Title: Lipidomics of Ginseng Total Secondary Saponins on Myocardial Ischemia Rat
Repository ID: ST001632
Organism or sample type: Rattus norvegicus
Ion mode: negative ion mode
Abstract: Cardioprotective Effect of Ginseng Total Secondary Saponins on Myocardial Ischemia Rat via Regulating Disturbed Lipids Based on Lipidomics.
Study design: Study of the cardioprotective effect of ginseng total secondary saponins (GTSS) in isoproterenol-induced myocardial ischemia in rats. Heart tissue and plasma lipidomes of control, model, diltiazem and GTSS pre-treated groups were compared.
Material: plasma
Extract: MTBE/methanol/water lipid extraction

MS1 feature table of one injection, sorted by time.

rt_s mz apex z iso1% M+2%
1053 713.503 9.9e2 - - -
1056 713.515 1.2e3 - - -
1057 782.497 1.6e3 - - -
1059 878.594 1.9e3 - - -
1061 932.867 5.7e3 1 88 -
1061 958.884 2.0e3 - - -
1062 966.663 1.8e3 - - -
1064 802.505 1.4e3 - - -
1067 806.481 1.7e3 - - -
1068 805.410 1.6e3 - - -
1069 790.582 1.3e3 - - -
1070 1125.957 4.1e3 - - -
1070 836.566 1.7e3 - - -
1072 830.563 2.5e3 - - -
1072 713.455 1.9e3 - - -
1072 884.518 1.3e3 - - -
1075 602.388 3.0e3 - - -
1075 837.568 8.6e2 - - -
1079 855.583 2.2e3 - - -
1081 742.500 3.5e3 - - -
1083 736.481 1.8e3 - - -
1085 932.868 3.7e3 1 62 -
1085 894.550 1.6e3 - - -
1087 941.640 2.0e3 - - -
1091 860.696 1.8e3 - - -
1091 816.511 1.4e3 - - -
1095 967.666 1.6e3 - - -
1096 611.377 1.6e3 - - -
1096 801.501 1.6e3 - - -
1103 836.567 9.4e2 - - -
1104 804.578 2.3e3 - - -
1105 966.664 1.8e3 - - -
1107 742.501 4.5e3 - - -
1107 855.583 2.2e3 - - -
1109 418.294 9.5e2 - - -
1110 826.534 1.1e3 - - -
1112 785.514 1.4e3 - - -
1115 413.279 1.8e3 - - -
1115 878.594 1.8e3 - - -
1115 790.582 1.4e3 - - -
1117 610.419 2.3e3 - - -
1119 801.503 1.6e3 - - -
1119 905.580 1.3e3 - - -
1126 922.583 8.8e2 - - -
1127 627.410 4.2e3 - - -
1128 747.567 2.2e3 - - -
1130 894.548 9.8e2 - - -
1132 413.279 1.9e3 - - -
1135 717.478 2.1e3 - - -
1138 941.639 2.4e3 - - -
1138 713.457 1.6e3 - - -
1143 850.562 1.8e3 - - -
1143 836.567 1.4e3 - - -
1144 885.552 1.6e3 - - -
1144 942.642 1.3e3 - - -
1145 736.481 1.8e3 - - -
1147 832.497 1.5e3 - - -
1149 951.682 1.1e3 - - -
1150 966.664 2.1e3 - - -
1150 878.593 1.7e3 - - -
1152 855.583 2.8e3 - - -
1152 713.455 1.6e3 - - -
1153 831.596 1.9e3 - - -
1153 826.535 1.2e3 - - -
1156 678.501 1.6e3 - - -
1157 611.377 1.7e3 - - -
1157 713.439 1.1e3 - - -
1163 894.548 2.6e3 - - -
1166 816.510 1.6e3 - - -
1167 791.491 2.4e3 - - -
1167 884.521 1.2e3 - - -
1168 801.502 1.9e3 - - -
1169 878.593 1.1e3 - - -
1171 601.394 2.9e3 - - -
1173 602.388 2.9e3 - - -
1173 860.696 2.0e3 - - -
1174 678.501 1.8e3 - - -
1178 785.516 2.1e3 - - -
1178 857.678 2.0e3 - - -
1181 717.478 2.2e3 - - -
1182 828.570 4.6e3 - - -
1182 628.413 2.0e3 - - -
1182 736.481 1.6e3 - - -
1183 951.681 9.9e2 - - -
1185 741.475 6.8e2 - - -
1186 801.503 2.1e3 - - -
1186 832.497 1.7e3 - - -
1191 859.693 2.4e3 - - -
1198 602.388 2.7e3 - - -
1199 713.456 1.7e3 - - -
1200 804.578 1.5e3 - - -
1202 826.534 9.6e2 - - -
1206 859.693 2.0e3 - - -
1208 418.294 1.2e3 - - -
1210 790.583 1.7e3 - - -
1211 885.552 1.9e3 - - -
1213 413.279 1.7e3 - - -
1214 831.596 2.1e3 - - -
1217 628.413 1.7e3 - - -
1220 850.562 2.3e3 - - -
1220 611.377 1.9e3 - - -
1222 805.410 2.5e3 - - -
1225 830.563 2.1e3 - - -
1225 713.460 2.0e3 - - -
1225 736.480 1.5e3 - - -
1225 826.533 1.1e3 - - -
1225 894.549 1.1e3 - - -
1227 836.568 1.7e3 - - -
1232 831.597 1.7e3 - - -
1232 678.501 1.3e3 - - -
1235 747.568 9.8e2 - - -
1236 713.455 1.8e3 - - -
1238 713.440 1.1e3 - - -
1239 610.420 1.8e3 - - -
1241 774.483 2.2e3 - - -
1241 850.560 1.7e3 - - -
1247 740.475 1.0e3 - - -
1248 805.411 2.4e3 - - -
1252 790.583 1.5e3 - - -
1258 611.377 1.4e3 - - -
1262 790.582 2.2e3 - - -
1262 894.550 1.4e3 - - -
1263 857.677 2.0e3 - - -
1263 678.502 1.7e3 - - -
1263 966.663 1.6e3 - - -
1264 831.597 1.9e3 - - -
1264 816.511 1.6e3 - - -
1264 747.567 1.5e3 - - -
1267 905.580 1.2e3 - - -
1267 418.294 1.2e3 - - -
1269 610.419 2.0e3 - - -
1269 806.415 1.0e3 - - -
1273 628.413 1.9e3 - - -
1276 805.478 2.1e3 - - -
1276 859.693 1.8e3 - - -
1279 831.596 1.5e3 - - -
1280 747.568 1.6e3 - - -
1281 803.565 2.6e3 - - -
1282 678.502 1.9e3 - - -
1284 418.293 1.7e3 - - -
1286 951.681 1.3e3 - - -
1286 826.537 1.1e3 - - -
1288 894.549 1.8e3 - - -
1290 713.441 1.1e3 - - -
1294 904.576 2.5e3 - - -
1294 878.594 1.6e3 - - -
1296 836.567 1.7e3 - - -
1300 850.561 1.7e3 - - -
1302 418.294 1.8e3 - - -
1303 678.501 1.9e3 - - -
1303 832.498 1.1e3 - - -
1304 601.394 2.8e3 - - -
1306 713.456 1.7e3 - - -
1308 858.680 1.5e3 - - -
1308 816.509 1.2e3 - - -
1311 413.279 1.8e3 - - -
1314 717.477 2.5e3 - - -
1316 836.567 1.5e3 - - -
1318 602.387 2.4e3 - - -
1319 713.457 1.4e3 - - -
1323 805.478 1.9e3 - - -
1323 678.502 1.3e3 - - -
1328 601.394 2.9e3 - - -
1328 857.677 1.7e3 - - -
1328 826.538 1.2e3 - - -
1329 830.563 1.8e3 - - -
1332 610.420 1.9e3 - - -
1335 859.693 2.2e3 - - -
1337 713.458 1.2e3 - - -
1340 418.294 1.1e3 - - -
1341 885.552 2.0e3 - - -
1341 804.578 2.0e3 - - -
1343 894.548 2.0e3 - - -
1343 718.531 1.7e3 - - -
1344 774.483 2.4e3 - - -
1344 678.502 1.8e3 - - -
1344 747.569 1.3e3 - - -
1346 966.664 1.9e3 - - -
1347 816.511 1.4e3 - - -
1352 885.553 1.3e3 - - -
1353 836.567 1.2e3 - - -
1355 713.456 1.1e3 - - -
1356 857.677 1.8e3 - - -
1358 859.693 1.4e3 - - -
1361 678.501 2.1e3 - - -
1362 878.592 1.5e3 - - -
1370 805.478 2.4e3 - - -
1370 790.583 1.5e3 - - -
1372 713.459 1.7e3 - - -
1372 894.548 1.6e3 - - -
1374 850.561 1.9e3 - - -
1374 736.481 1.4e3 - - -
1376 831.597 2.3e3 - - -
1377 602.388 2.8e3 - - -
1377 966.664 2.0e3 - - -
1378 678.502 1.8e3 - - -
1379 740.472 1.0e3 - - -
1384 885.552 1.5e3 - - -
1388 713.456 1.9e3 - - -
1398 678.502 1.7e3 - - -
